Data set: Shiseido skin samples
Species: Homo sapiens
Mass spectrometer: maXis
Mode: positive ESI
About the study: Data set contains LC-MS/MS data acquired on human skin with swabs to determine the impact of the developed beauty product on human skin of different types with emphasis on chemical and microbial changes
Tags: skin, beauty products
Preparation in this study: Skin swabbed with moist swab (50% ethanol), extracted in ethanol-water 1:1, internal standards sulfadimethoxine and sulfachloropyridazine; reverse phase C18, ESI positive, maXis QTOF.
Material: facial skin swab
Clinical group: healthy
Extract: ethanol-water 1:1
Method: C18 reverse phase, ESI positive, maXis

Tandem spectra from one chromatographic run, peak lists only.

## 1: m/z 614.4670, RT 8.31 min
# m/z (Th)	Int.
93.0658	87
104.0716	69
114.1309	100
119.0860	53
122.0950	47
133.1060	44
135.0723	67
142.0811	77
179.1382	38
182.1114	57
184.8849	53
197.1329	45
198.1488	79
206.8698	47
221.1172	45
229.1956	42
234.1884	63
280.2216	36
287.2050	49
295.1611	63
298.2012	42
299.2697	51
304.2613	64
321.2605	54
334.2706	95
348.2451	38
350.2675	45
364.2795	38
366.2791	97
367.2595	66
396.2735	38
494.8926	47
548.8538	37
575.6814	73
596.4392	45
597.5232	47

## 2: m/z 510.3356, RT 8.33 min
# m/z (Th)	Int.
87.0405	6
89.0577	9
133.0856	21
155.1774	6
177.1128	14
221.1424	8
283.2769	4
284.8140	5
285.2533	5
341.2413	7
341.3401	5
373.2208	8
377.2206	4
379.3154	4
381.2789	10
419.2271	4
474.7167	5
474.7620	6
481.2740	5
508.2538	4
508.3301	8
508.3993	4
510.3419	100

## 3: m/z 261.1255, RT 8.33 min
# m/z (Th)	Int.
186.0548	100
243.9143	67
244.1645	100

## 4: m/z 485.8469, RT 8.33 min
# m/z (Th)	Int.
89.0612	39
99.0438	28
117.0916	19
133.0882	48
147.1194	19
177.1081	38
211.1352	26
227.1471	16
275.1781	15
289.1687	20
325.2661	21
333.1886	20
334.1878	22
351.1917	33
391.2129	31
399.8031	23
419.2264	18
421.2291	17
427.3235	18
437.2285	18
444.1921	19
471.3228	18
477.3406	100
477.6530	26
477.8384	38
481.2684	18
482.7174	14
483.3795	24

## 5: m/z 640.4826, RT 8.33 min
# m/z (Th)	Int.
93.0690	55
95.0848	47
105.0708	60
134.1025	44
135.1161	100
138.0640	39
147.1163	49
174.1305	38
213.2041	37
222.1794	49
265.1671	41
271.2327	37
278.2057	36
278.2415	47
284.8103	82
290.2593	67
302.2416	41
303.0865	36
314.2359	39
322.9658	37
332.2579	81
336.2117	40
350.2725	32
354.2876	33
355.1787	51
376.2764	87
377.2809	40
380.2727	30
390.3756	55
410.2915	37
427.2597	40
504.3118	45
506.7767	33
621.2775	31
623.4920	39
638.4774	88

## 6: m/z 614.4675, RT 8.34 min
# m/z (Th)	Int.
105.0702	31
168.1425	28
180.8763	34
198.1237	30
225.1873	20
246.2409	6
264.1586	17
270.2445	28
279.2398	20
280.2354	24
304.2523	30
309.1751	55
344.8116	14
348.2657	18
363.6741	15
366.2570	46
413.2657	15
450.7504	10
505.1163	32
567.7948	19
570.4022	14
580.4369	23
594.5956	31
596.6834	15
612.4884	37
614.4733	100

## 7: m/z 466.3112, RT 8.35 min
# m/z (Th)	Int.
80.9498	5
125.1284	2
128.1525	5
133.0831	2
155.1084	4
177.1112	3
200.1006	3
215.1322	3
250.8570	6
266.2515	3
326.1963	4
329.1794	5
333.0095	3
349.1894	3
365.8042	3
369.2359	3
385.3739	4
391.1967	3
403.7941	3
411.1307	4
426.3623	3
453.2198	3
455.3525	6
455.8288	8
463.8090	3
464.3219	3
466.3177	100

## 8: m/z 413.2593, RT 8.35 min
# m/z (Th)	Int.
252.8743	100
283.0354	54
290.8864	53
296.9032	60
301.1410	61
337.8445	18
356.9500	83
408.6811	66
411.3508	84

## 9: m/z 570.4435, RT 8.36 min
# m/z (Th)	Int.
93.0715	4
142.0875	6
163.1346	4
203.0332	5
222.1452	2
231.0643	3
236.2037	3
248.1969	12
251.2137	4
254.1775	7
257.2245	2
259.1584	3
276.9532	5
279.0827	1
292.2208	3
295.2562	3
309.2874	6
322.2340	14
334.2712	10
335.2764	7
352.2573	5
364.2899	4
394.1750	1
399.3593	3
401.2531	4
401.7277	3
402.3264	3
434.3136	3
439.2459	3
480.9785	1
567.4156	2
567.5730	2
570.4495	100

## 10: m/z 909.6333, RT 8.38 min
# m/z (Th)	Int.
175.1367	13
211.0447	10
266.2560	13
308.2212	11
309.2791	11
344.9324	10
351.0656	11
376.2777	8
441.3591	14
496.0104	11
540.5648	7
547.6786	8
572.7906	7
694.4393	8
716.5775	11
723.4683	9
729.6782	9
739.7285	10
745.4793	6
765.3109	8
793.6866	18
833.0291	20
833.5154	6
835.5670	8
873.5676	11
877.1744	8
877.4996	11
882.9807	6
884.4247	8
891.6246	7
905.6878	6
906.6233	5
906.6926	7
907.0933	23
907.6758	6
909.6426	100

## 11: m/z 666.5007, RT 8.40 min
# m/z (Th)	Int.
94.0726	11
115.0742	9
149.1767	5
164.1097	6
196.1293	16
239.1302	11
244.8384	7
252.1886	10
290.2118	7
308.2185	38
309.2306	9
309.2737	8
326.3110	5
369.7912	8
376.2774	26
377.2927	6
395.2057	10
426.3347	6
436.7600	9
444.3487	19
446.3623	9
451.0441	6
466.7314	7
481.9988	9
511.8595	8
559.8332	10
562.6208	8
587.3738	7
613.3286	6
625.0006	8
652.4918	6
657.5195	12
663.4407	14
663.4769	8
664.4642	10
666.5106	100

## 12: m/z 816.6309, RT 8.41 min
# m/z (Th)	Int.
89.0720	89
133.0866	71
149.1329	100
175.1321	59
284.8228	55
303.8297	47
307.9328	45
309.2715	80
380.4080	56
414.7692	34
453.7325	51
456.3204	50
480.7845	74
495.7529	85
516.7269	44
526.3137	60
577.5179	56
600.4537	51
652.3961	40
669.2370	55
692.6850	46
700.4061	42
701.4991	71
715.9673	46
724.4970	30
729.1379	34
730.0566	25
747.2609	77
796.7947	47
799.5958	71
800.5941	51
807.5276	29
812.8513	51
813.6818	24
813.7990	49
814.9946	62

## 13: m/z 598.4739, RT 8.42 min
# m/z (Th)	Int.
86.0599	4
95.0848	8
107.0849	4
135.0032	4
161.1327	7
170.1091	4
184.8933	7
186.1383	4
190.1571	5
196.1347	9
197.1363	9
203.1817	6
210.1475	4
231.2111	4
284.2158	5
299.2020	4
316.2705	4
332.2596	25
333.2736	5
334.2724	13
335.2785	5
350.2703	9
377.2860	4
430.8333	5
512.4094	6
525.7486	4
554.8239	5
580.4732	96
581.4731	47
582.4915	5
598.4800	100

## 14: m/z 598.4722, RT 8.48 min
# m/z (Th)	Int.
90.0600	13
91.0524	11
97.0954	14
108.0881	12
109.0959	16
121.0973	12
158.9619	13
177.0809	15
184.1312	13
196.1284	14
198.1495	14
239.1491	12
248.1948	21
258.2242	13
304.2673	13
329.2651	12
332.2585	9
334.2688	37
335.2780	17
336.2793	12
341.3348	13
342.3439	9
350.2659	14
353.2975	10
380.2754	20
403.3981	15
484.8794	9
525.4272	9
552.7899	11
579.4902	32
580.4794	100
580.5663	8
581.4802	29
595.6268	10
595.9163	11
596.5186	66

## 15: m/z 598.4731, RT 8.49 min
# m/z (Th)	Int.
107.1036	4
113.1387	6
121.1008	5
132.0798	4
133.0862	14
135.1169	17
149.1509	4
155.1786	5
168.0993	5
173.1280	4
177.1073	6
208.9090	4
221.1343	6
229.1942	6
248.2399	4
256.1412	4
332.2555	7
334.2701	18
335.2769	6
341.3399	6
350.2671	7
352.2890	5
362.2836	4
380.2702	5
390.2953	4
416.8668	4
512.4072	4
578.5800	4
579.4785	22
579.6022	4
580.4735	40
581.4805	17
581.5887	6
582.4939	7
596.5040	41
598.4816	100

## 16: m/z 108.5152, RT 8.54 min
# m/z (Th)	Int.
99.8056	100

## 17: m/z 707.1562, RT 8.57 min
# m/z (Th)	Int.
167.0580	52
191.1066	68
207.0333	60
277.2110	57
281.2514	57
282.0495	46
286.0010	75
296.2690	70
297.0728	78
299.1316	50
308.2139	71
355.0693	54
357.0606	81
360.0188	57
373.0716	57
376.0808	58
390.2950	65
392.2755	52
400.3195	75
402.7546	49
418.3373	66
431.0776	54
446.1573	58
447.1137	100
454.2683	69
529.0492	74
533.1410	61
664.7776	48
664.8819	98
678.0959	72
690.5513	96
691.5480	60
704.4797	63
704.5455	65
704.6859	49
705.4472	99

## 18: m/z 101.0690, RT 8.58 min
# m/z (Th)	Int.
100.0714	2
100.5112	14
101.0720	100

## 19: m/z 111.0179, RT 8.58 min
# m/z (Th)	Int.
88.0027	100
111.0207	77

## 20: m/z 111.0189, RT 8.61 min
# m/z (Th)	Int.
99.5096	11
100.5165	33
108.5170	100
109.5150	68

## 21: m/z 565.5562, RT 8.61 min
# m/z (Th)	Int.
123.0506	6
123.1159	6
190.8987	7
213.0755	7
233.0433	8
274.1828	5
281.2989	11
282.2776	52
283.2815	8
299.3003	13
300.3021	9
305.1163	4
309.3303	18
310.3084	100
311.3128	44
312.2416	5
319.8717	7
324.2270	7
327.3304	17
328.3322	8
341.2914	5
384.8276	7
401.9019	6
410.7675	5
477.7431	5
531.6351	5
554.3983	9
562.4655	4
563.4155	7

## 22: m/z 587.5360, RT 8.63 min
# m/z (Th)	Int.
122.9414	93
244.8422	94
248.8728	65
402.6928	77
407.1480	55
415.1925	79
438.9492	54
512.3980	45
521.7615	48
526.7336	100
542.6888	80
546.9964	100
574.4129	20
581.9506	29
584.3317	32
585.3967	63
585.4332	42
585.5527	81

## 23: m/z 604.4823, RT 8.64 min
# m/z (Th)	Int.
96.0438	19
96.0785	9
133.0852	44
202.0981	5
244.1615	42
264.2345	36
284.2514	39
287.1460	20
303.8171	18
334.2715	64
338.2641	33
345.2324	12
356.2744	100
357.2798	58
367.2197	33
381.8677	31
383.3022	24
386.2971	9
409.2079	27
412.3045	28
417.2872	32
428.1658	36
460.7136	24
471.7397	43
475.1819	7
487.2198	23
542.3921	9
560.7427	24
568.4175	55
601.4304	29
601.5523	18
601.6979	9
602.3905	19
602.4614	42
602.5062	26
602.9412	37

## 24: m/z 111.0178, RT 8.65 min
# m/z (Th)	Int.
97.0078	28
100.0113	91
101.0747	67
107.0127	100

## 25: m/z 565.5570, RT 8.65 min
# m/z (Th)	Int.
185.8866	5
227.2012	6
245.0703	5
281.2954	24
282.2785	100
283.2806	9
299.3022	25
299.3333	4
300.3100	4
309.3402	5
310.3112	77
311.3220	9
312.3126	10
315.2008	6
327.3330	9
328.3424	5
356.0865	5

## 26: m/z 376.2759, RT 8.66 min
# m/z (Th)	Int.
80.9467	71
88.0702	48
96.0905	45
104.0735	28
104.0896	18
166.1229	100
179.0875	49
206.1504	22
228.1660	52
231.1649	89
238.9088	46
248.0056	46
253.1973	65
254.1925	45
306.1989	51
308.2235	50
309.2272	70
374.1963	30
374.7359	53

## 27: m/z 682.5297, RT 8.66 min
# m/z (Th)	Int.
98.0924	9
109.0999	17
111.0803	11
132.0676	10
140.0645	11
166.1525	8
175.1513	11
176.1325	10
178.0328	11
229.1870	8
231.2106	13
233.1769	11
235.9931	11
240.2633	9
264.2314	8
284.8127	8
291.2097	7
291.8327	10
307.2222	9
319.2520	10
329.3087	10
332.2945	7
350.2743	11
351.2867	8
362.2689	9
366.7873	9
379.3601	9
418.3169	7
420.8764	7
448.3400	8
469.3089	9
551.3164	10
617.3893	9
658.9243	7
664.5725	7
682.5355	100

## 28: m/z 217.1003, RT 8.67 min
# m/z (Th)	Int.
80.9458	12
90.9765	6
169.9527	8
175.1003	11
191.1266	8
200.1174	10
202.0902	8
217.1039	100

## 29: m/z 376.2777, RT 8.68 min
# m/z (Th)	Int.
87.0445	100
94.0718	72
122.0827	76
145.0974	81
170.1113	63
208.9112	79
264.1936	62
268.7338	17
278.0396	66
279.2162	48
280.8678	59
304.2737	61
308.2230	75
309.2268	77
328.2639	58
329.8796	68
351.8402	43
374.2355	60

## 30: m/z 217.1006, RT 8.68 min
# m/z (Th)	Int.
108.0806	91
109.0767	56
162.0994	86
175.0766	94
212.9985	100

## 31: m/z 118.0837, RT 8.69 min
# m/z (Th)	Int.
117.1078	28
117.9585	20
118.0865	100

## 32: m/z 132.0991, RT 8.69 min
# m/z (Th)	Int.
86.1160	22
112.8479	28
115.9654	61
117.9606	19
118.9671	18
132.1012	100

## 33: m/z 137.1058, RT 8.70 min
# m/z (Th)	Int.
95.0550	14
137.1082	100

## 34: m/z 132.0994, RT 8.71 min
# m/z (Th)	Int.
86.0961	100
97.0134	45
100.0102	34
101.0097	29
107.0116	44
111.0218	32
115.9634	28
117.9604	32
119.0182	21
120.0236	66
132.1029	43

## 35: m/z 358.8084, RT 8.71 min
# m/z (Th)	Int.
90.9518	8
101.0672	38
190.9017	100
208.9050	13
209.0902	43
223.0876	50
357.1765	12
357.2276	44
357.2885	53

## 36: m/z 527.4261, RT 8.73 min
# m/z (Th)	Int.
158.9599	8
184.8951	8
190.8990	21
208.9080	6
210.9132	6
226.9521	6
240.9145	9
259.0912	16
277.2145	9
301.1413	4
313.0678	6
313.9471	9
325.8030	11
339.9637	10
356.3220	2
361.7924	5
376.2778	8
435.8436	2
461.0037	6
486.3575	13
525.2238	10
525.3472	8
525.3705	10
527.4210	100

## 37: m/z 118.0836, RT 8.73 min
# m/z (Th)	Int.
118.0858	100
118.1103	20

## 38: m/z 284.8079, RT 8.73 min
# m/z (Th)	Int.
97.1158	29
150.0143	41
199.0976	28
202.8512	33
216.9201	48
228.9018	30
235.8934	35
240.8466	26
243.8827	21
251.9095	16
256.8875	34
261.8979	100
263.8877	43
265.2523	33
267.1383	37
268.8177	13
279.9106	22
283.1591	46

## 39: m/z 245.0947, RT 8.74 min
# m/z (Th)	Int.
105.0667	29
124.0830	5
205.1218	31
222.0030	34
245.0986	100

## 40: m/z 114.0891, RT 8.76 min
# m/z (Th)	Int.
101.5059	12
114.0890	100
